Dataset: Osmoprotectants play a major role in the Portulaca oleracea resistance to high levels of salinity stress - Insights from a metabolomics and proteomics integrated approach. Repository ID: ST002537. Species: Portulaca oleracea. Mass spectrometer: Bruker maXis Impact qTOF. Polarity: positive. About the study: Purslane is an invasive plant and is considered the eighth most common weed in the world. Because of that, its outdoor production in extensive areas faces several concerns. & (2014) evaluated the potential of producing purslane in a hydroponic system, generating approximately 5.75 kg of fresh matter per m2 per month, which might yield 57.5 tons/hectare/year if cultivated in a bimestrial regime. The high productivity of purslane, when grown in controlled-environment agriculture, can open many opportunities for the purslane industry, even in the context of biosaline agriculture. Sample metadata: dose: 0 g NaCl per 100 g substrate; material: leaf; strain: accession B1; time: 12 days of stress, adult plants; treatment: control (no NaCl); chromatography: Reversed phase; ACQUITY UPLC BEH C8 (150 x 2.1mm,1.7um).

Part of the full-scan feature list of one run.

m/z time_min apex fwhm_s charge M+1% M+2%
829.450 2.51 9.7e2 6 - - -
433.332 2.51 9.6e2 31 - - -
299.258 2.51 9.2e2 5 - - -
336.261 2.52 1.6e3 5 - - -
1001.479 2.52 1.4e3 6 - - -
333.243 2.52 1.4e3 5 - - -
1343.910 2.52 8.9e2 6 - - -
828.446 2.52 8.5e2 6 - - -
1069.466 2.52 7.6e2 6 - - -
715.510 2.52 1.7e3 8 - - -
917.468 2.52 1.6e3 6 - - -
859.486 2.52 1.3e3 7 1 65 -
337.274 2.52 1.3e3 4 - - -
881.475 2.52 1.2e3 6 1 70 -
289.289 2.52 1.1e3 4 - - -
313.274 2.52 9.8e2 3 - - -
949.462 2.52 9.2e2 6 - - -
512.416 2.52 7.7e2 6 - - -
427.359 2.53 1.2e3 7 - - -
797.251 2.53 9.8e2 4 - - -
728.523 2.53 9.7e2 7 - - -
729.526 2.53 9.4e2 3 - - -
843.518 2.53 8.4e2 3 - - -
765.465 2.54 1.5e3 4 - - -
307.300 2.54 1.3e3 7 - - -
366.374 2.54 9.5e2 4 - - -
420.320 2.54 9.2e2 5 - - -
935.638 2.55 9.6e2 6 - - -
947.732 2.55 8.3e2 2 - - -
926.163 2.56 1.0e3 10 - - -
810.079 2.56 7.7e2 3 - - -
716.566 2.57 1.3e3 7 - - -
953.561 2.58 1.6e3 6 - - -
838.574 2.58 1.6e3 6 - - -
331.924 2.58 9.2e2 2 - - -
681.494 2.58 9.1e2 16 - - -
297.279 2.58 8.2e2 5 - - -
455.349 2.59 8.3e2 6 - - -
354.284 2.59 8.3e2 6 - - -
416.362 2.60 1.5e3 8 - - -
353.265 2.60 8.4e2 9 - - -
377.327 2.60 8.0e2 5 - - -
297.244 2.60 7.8e2 8 - - -
359.316 2.61 1.2e3 26 - - -
954.562 2.61 8.8e2 5 - - -
755.539 2.62 1.2e3 8 - - -
471.329 2.62 1.0e3 4 - - -
896.640 2.62 8.4e2 6 - - -
431.352 2.62 1.3e3 8 - - -
769.500 2.62 1.1e3 5 - - -
431.242 2.63 8.8e2 15 - - -
925.662 2.64 1.1e3 25 - - -
331.923 2.64 9.3e2 14 - - -
979.575 2.64 8.7e2 7 - - -
457.260 2.65 1.7e3 13 - - -
396.371 2.65 1.4e3 13 - - -
614.390 2.65 1.4e3 9 - - -
417.337 2.65 1.1e3 6 - - -
754.536 2.67 1.4e3 10 - - -
591.417 2.67 1.3e3 7 - - -
607.393 2.67 1.1e3 6 - - -
980.581 2.67 8.3e2 5 - - -
300.202 2.67 7.8e2 7 - - -
587.419 2.67 1.4e3 5 - - -
476.364 2.67 1.1e3 5 - - -
759.220 2.67 8.2e2 11 - - -
592.457 2.68 1.3e3 14 - - -
490.860 2.68 1.1e3 11 - - -
954.684 2.68 8.8e2 5 - - -
661.817 2.68 7.6e2 3 - - -
810.080 2.69 9.6e2 8 - - -
327.079 2.69 7.8e2 4 - - -
581.461 2.70 1.1e3 6 - - -
345.143 2.70 8.6e2 7 - - -
760.488 2.71 1.3e3 6 - - -
615.392 2.71 8.6e2 4 - - -
773.519 2.71 8.4e2 5 - - -
1013.225 2.72 8.3e2 9 - - -
470.333 2.72 1.1e3 13 - - -
896.642 2.72 9.1e2 10 - - -
854.576 2.73 1.1e3 8 - - -
837.548 2.73 1.0e3 7 - - -
354.285 2.73 8.1e2 12 - - -
463.379 2.74 8.7e2 3 - - -
809.577 2.75 9.8e2 10 - - -
939.515 2.75 9.0e2 5 - - -
604.836 2.75 8.1e2 6 - - -
345.135 2.76 1.0e3 6 - - -
468.389 2.76 9.8e2 7 - - -
299.873 2.76 8.0e2 3 - - -
377.328 2.76 7.7e2 4 - - -
522.597 2.77 1.6e3 8 - - -
1215.747 2.77 1.5e3 7 1 104 -
938.508 2.77 1.3e3 7 - - -
781.058 2.77 1.2e3 9 - - -
366.373 2.77 1.2e3 7 - - -
767.482 2.77 1.1e3 7 - - -
819.514 2.77 1.0e3 9 - - -
371.228 2.77 7.8e2 12 - - -
870.523 2.78 1.4e3 8 - - -
